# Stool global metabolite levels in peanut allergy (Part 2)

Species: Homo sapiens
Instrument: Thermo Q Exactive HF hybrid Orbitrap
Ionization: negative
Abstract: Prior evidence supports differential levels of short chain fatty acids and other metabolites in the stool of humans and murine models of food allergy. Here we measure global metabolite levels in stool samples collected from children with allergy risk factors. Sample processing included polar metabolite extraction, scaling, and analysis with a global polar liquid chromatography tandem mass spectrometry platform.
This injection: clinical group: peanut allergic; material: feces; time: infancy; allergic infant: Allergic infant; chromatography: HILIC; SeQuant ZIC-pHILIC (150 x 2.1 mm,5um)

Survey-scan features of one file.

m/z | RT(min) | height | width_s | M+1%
102.055 | 17.76 | 5.6e4 | 18 | -
92.021 | 17.76 | 5.0e4 | 17 | -
89.039 | 17.82 | 1.9e5 | 12 | -
89.008 | 17.82 | 1.1e5 | 6 | -
134.960 | 17.82 | 6.9e4 | 57 | -
146.965 | 17.86 | 1.3e5 | 53 | -
101.060 | 17.86 | 6.0e4 | 49 | -
131.082 | 17.86 | 5.7e4 | 5 | -
115.076 | 17.89 | 8.8e4 | 26 | -
89.009 | 17.93 | 1.7e5 | 8 | -
96.959 | 17.93 | 4.9e4 | 23 | -
89.039 | 17.95 | 1.6e5 | 5 | -
117.019 | 17.95 | 9.5e4 | 26 | -
147.029 | 17.95 | 7.4e4 | 8 | -
89.008 | 17.97 | 1.9e5 | 5 | -
89.038 | 18.02 | 1.9e5 | 6 | -
147.029 | 18.02 | 6.0e4 | 35 | -
131.071 | 18.08 | 6.3e4 | 9 | -
102.055 | 18.08 | 5.5e4 | 30 | -
89.008 | 18.10 | 1.9e5 | 12 | -
134.960 | 18.10 | 7.1e4 | 14 | -
115.076 | 18.19 | 1.0e5 | 42 | 5
91.039 | 18.19 | 6.7e4 | 11 | -
171.139 | 18.19 | 4.7e4 | 47 | -
89.039 | 18.21 | 2.0e5 | 13 | -
96.959 | 18.26 | 4.7e4 | 22 | -
89.008 | 18.30 | 1.9e5 | 8 | -
94.992 | 18.30 | 4.7e4 | 29 | -
166.054 | 18.34 | 6.4e4 | 44 | -
131.071 | 18.38 | 8.3e4 | 27 | -
91.039 | 18.41 | 6.6e4 | 29 | -
92.021 | 18.41 | 6.2e4 | 39 | -
89.038 | 18.43 | 2.0e5 | 12 | -
196.976 | 18.49 | 2.7e5 | 13 | 3
89.008 | 18.54 | 2.0e5 | 19 | 4
102.055 | 18.56 | 5.2e4 | 18 | -
89.039 | 18.58 | 1.7e5 | 8 | -
156.943 | 18.60 | 1.7e5 | 141 | -
134.960 | 18.60 | 7.8e4 | 38 | -
159.066 | 18.60 | 5.7e4 | 21 | -
89.039 | 18.67 | 1.9e5 | 12 | -
92.021 | 18.67 | 5.3e4 | 52 | -
101.060 | 18.76 | 5.9e4 | 40 | -
74.993 | 18.78 | 2.6e5 | 91 | -
235.953 | 18.78 | 5.1e4 | 273 | -
246.930 | 18.80 | 5.2e4 | 124 | -
89.008 | 18.82 | 1.9e5 | 12 | -
145.098 | 18.93 | 9.6e4 | 5 | -
101.060 | 18.95 | 5.2e4 | 9 | -
162.960 | 18.97 | 9.3e4 | 122 | -
102.055 | 19.01 | 4.7e4 | 10 | -
117.018 | 19.10 | 3.1e5 | 4 | -
89.008 | 19.10 | 1.9e5 | 17 | 4
147.029 | 19.10 | 1.2e5 | 5 | -
89.038 | 19.12 | 1.1e5 | 7 | -
91.039 | 19.12 | 7.5e4 | 34 | -
115.076 | 19.17 | 1.0e5 | 57 | -
95.979 | 19.17 | 7.3e4 | 44 | -
89.038 | 19.19 | 2.0e5 | 13 | -
89.008 | 19.19 | 7.0e4 | 5 | -
121.029 | 19.23 | 1.7e5 | 167 | -
87.008 | 19.25 | 1.2e5 | 613 | -
166.054 | 19.25 | 6.8e4 | 48 | -
145.050 | 19.25 | 5.8e4 | 71 | -
89.008 | 19.27 | 1.8e5 | 13 | -
185.090 | 19.27 | 7.4e4 | 21 | -
159.066 | 19.27 | 6.0e4 | 38 | 5
130.087 | 19.29 | 1.4e5 | 92 | 6
229.080 | 19.29 | 7.7e4 | 22 | -
105.935 | 19.29 | 4.9e4 | 20 | -
74.993 | 19.31 | 2.5e5 | 11 | -
91.039 | 19.31 | 6.0e4 | 5 | -
102.055 | 19.31 | 4.9e4 | 18 | -
153.112 | 19.33 | 1.0e5 | 18 | -
89.008 | 19.36 | 1.7e5 | 14 | -
89.038 | 19.38 | 2.1e5 | 11 | -
157.123 | 19.38 | 1.4e5 | 103 | -
254.981 | 19.40 | 1.5e5 | 16 | 6
89.039 | 19.42 | 1.9e5 | 8 | -
131.071 | 19.42 | 7.6e4 | 58 | -
91.039 | 19.42 | 6.1e4 | 6 | -
102.055 | 19.42 | 4.9e4 | 15 | -
124.040 | 19.46 | 5.1e4 | 14 | -
117.018 | 19.48 | 2.2e5 | 11 | -
147.029 | 19.48 | 1.4e5 | 5 | -
191.055 | 19.48 | 5.5e4 | 11 | -
129.055 | 19.48 | 5.1e4 | 31 | -
89.008 | 19.52 | 2.0e5 | 13 | -
101.023 | 19.54 | 9.9e4 | 110 | -
159.066 | 19.54 | 6.7e4 | 50 | 5
145.050 | 19.54 | 5.2e4 | 13 | -
89.009 | 19.57 | 1.7e5 | 6 | -
73.028 | 19.61 | 1.9e5 | 142 | -
89.008 | 19.63 | 1.9e5 | 9 | -
95.979 | 19.65 | 6.7e4 | 54 | -
162.959 | 19.67 | 9.1e4 | 55 | -
102.055 | 19.67 | 4.8e4 | 23 | -
115.039 | 19.69 | 4.9e4 | 5 | -
246.930 | 19.69 | 4.8e4 | 42 | -
89.038 | 19.72 | 1.9e5 | 10 | 3
89.008 | 19.74 | 1.7e5 | 13 | -
124.040 | 19.74 | 5.6e4 | 10 | -
89.009 | 19.78 | 1.7e5 | 8 | -
228.932 | 19.78 | 8.5e4 | 50 | -
122.967 | 19.80 | 1.1e5 | 77 | -
91.039 | 19.80 | 6.8e4 | 26 | -
101.060 | 19.80 | 6.5e4 | 64 | -
184.967 | 19.80 | 5.5e4 | 190 | -
166.054 | 19.82 | 7.1e4 | 57 | 5
89.039 | 19.84 | 1.8e5 | 8 | -
91.039 | 19.91 | 7.1e4 | 5 | -
89.038 | 19.93 | 1.9e5 | 5 | -
131.071 | 19.93 | 8.2e4 | 33 | -
122.967 | 19.95 | 1.1e5 | 16 | -
140.965 | 19.97 | 1.1e5 | 96 | -
89.008 | 19.99 | 1.8e5 | 7 | -
89.039 | 19.99 | 1.7e5 | 5 | -
91.039 | 20.02 | 7.4e4 | 32 | -
153.066 | 20.04 | 7.6e4 | 20 | 9
89.038 | 20.06 | 1.9e5 | 10 | -
89.008 | 20.08 | 1.5e5 | 7 | -
94.992 | 20.10 | 7.9e4 | 68 | -
124.040 | 20.14 | 4.8e4 | 14 | -
129.055 | 20.16 | 5.1e4 | 10 | -
89.008 | 20.18 | 2.0e5 | 10 | -
89.039 | 20.18 | 1.3e5 | 5 | -
95.979 | 20.22 | 6.4e4 | 29 | -
116.071 | 20.24 | 1.1e5 | 16 | -
89.008 | 20.27 | 1.9e5 | 15 | -
101.060 | 20.27 | 6.5e4 | 22 | -
131.082 | 20.29 | 1.9e5 | 10 | -
147.029 | 20.29 | 7.1e4 | 15 | -
89.038 | 20.31 | 2.0e5 | 10 | -
89.008 | 20.31 | 1.8e5 | 5 | -
257.087 | 20.31 | 6.2e4 | 26 | 7
173.144 | 20.31 | 5.2e4 | 8 | -
301.050 | 20.31 | 4.9e4 | 33 | -
143.107 | 20.33 | 2.0e5 | 260 | 7
258.082 | 20.33 | 5.6e4 | 21 | 6
369.198 | 20.33 | 4.7e4 | 17 | -
124.040 | 20.33 | 4.7e4 | 8 | -
195.086 | 20.35 | 3.0e5 | 24 | 5
171.139 | 20.35 | 5.6e4 | 114 | 16
89.039 | 20.37 | 2.1e5 | 4 | -
131.071 | 20.37 | 9.0e4 | 23 | -
235.079 | 20.37 | 4.9e4 | 30 | -
145.050 | 20.39 | 6.0e4 | 27 | -
157.123 | 20.41 | 1.3e5 | 101 | -
115.076 | 20.41 | 1.1e5 | 64 | -
173.063 | 20.41 | 6.4e4 | 12 | -
102.055 | 20.41 | 5.4e4 | 19 | -
129.055 | 20.41 | 5.0e4 | 36 | -
172.957 | 20.43 | 1.7e5 | 125 | -
89.009 | 20.43 | 1.5e5 | 8 | -
134.960 | 20.43 | 8.8e4 | 156 | -
171.139 | 20.43 | 5.2e4 | 33 | -
159.066 | 20.45 | 6.5e4 | 103 | -
101.060 | 20.45 | 5.1e4 | 12 | -
89.039 | 20.47 | 2.0e5 | 7 | -
101.023 | 20.47 | 8.5e4 | 43 | -
124.040 | 20.49 | 4.9e4 | 9 | -
116.071 | 20.51 | 1.3e5 | 46 | -
89.008 | 20.53 | 1.8e5 | 6 | -
145.050 | 20.53 | 6.6e4 | 25 | -
115.039 | 20.55 | 4.7e4 | 19 | -
89.008 | 20.59 | 1.9e5 | 10 | -
91.039 | 20.61 | 6.0e4 | 14 | -
101.060 | 20.61 | 5.7e4 | 8 | -
105.935 | 20.61 | 4.9e4 | 45 | -
89.039 | 20.63 | 1.8e5 | 4 | -
115.076 | 20.63 | 9.5e4 | 15 | -
166.054 | 20.63 | 6.8e4 | 41 | -
131.071 | 20.68 | 6.7e4 | 23 | -
101.060 | 20.68 | 5.5e4 | 8 | -
89.039 | 20.70 | 1.8e5 | 10 | -
89.009 | 20.70 | 1.3e5 | 5 | -
94.992 | 20.72 | 1.1e5 | 27 | -
124.040 | 20.74 | 5.2e4 | 6 | -
89.009 | 20.78 | 1.7e5 | 9 | 4
89.039 | 20.80 | 1.4e5 | 10 | -
122.967 | 20.85 | 1.1e5 | 22 | -
129.055 | 20.85 | 4.7e4 | 29 | -
121.029 | 20.89 | 1.4e5 | 14 | -
89.038 | 20.93 | 1.8e5 | 10 | -
95.979 | 20.93 | 6.5e4 | 67 | -
145.050 | 20.93 | 5.2e4 | 31 | -
89.008 | 20.95 | 1.8e5 | 10 | -
122.967 | 20.95 | 1.1e5 | 14 | -
117.018 | 20.95 | 7.7e4 | 10 | -
91.039 | 21.01 | 6.2e4 | 22 | -
89.038 | 21.03 | 1.8e5 | 8 | -
89.039 | 21.16 | 1.7e5 | 8 | -
131.071 | 21.16 | 7.0e4 | 69 | -
89.039 | 21.23 | 8.6e4 | 8 | -
117.018 | 21.25 | 6.9e4 | 30 | -
89.039 | 21.30 | 1.5e5 | 12 | -
89.009 | 21.30 | 1.3e5 | 11 | -
89.008 | 21.36 | 1.8e5 | 6 | -
121.029 | 21.38 | 1.2e5 | 35 | -
96.959 | 21.38 | 5.4e4 | 44 | -
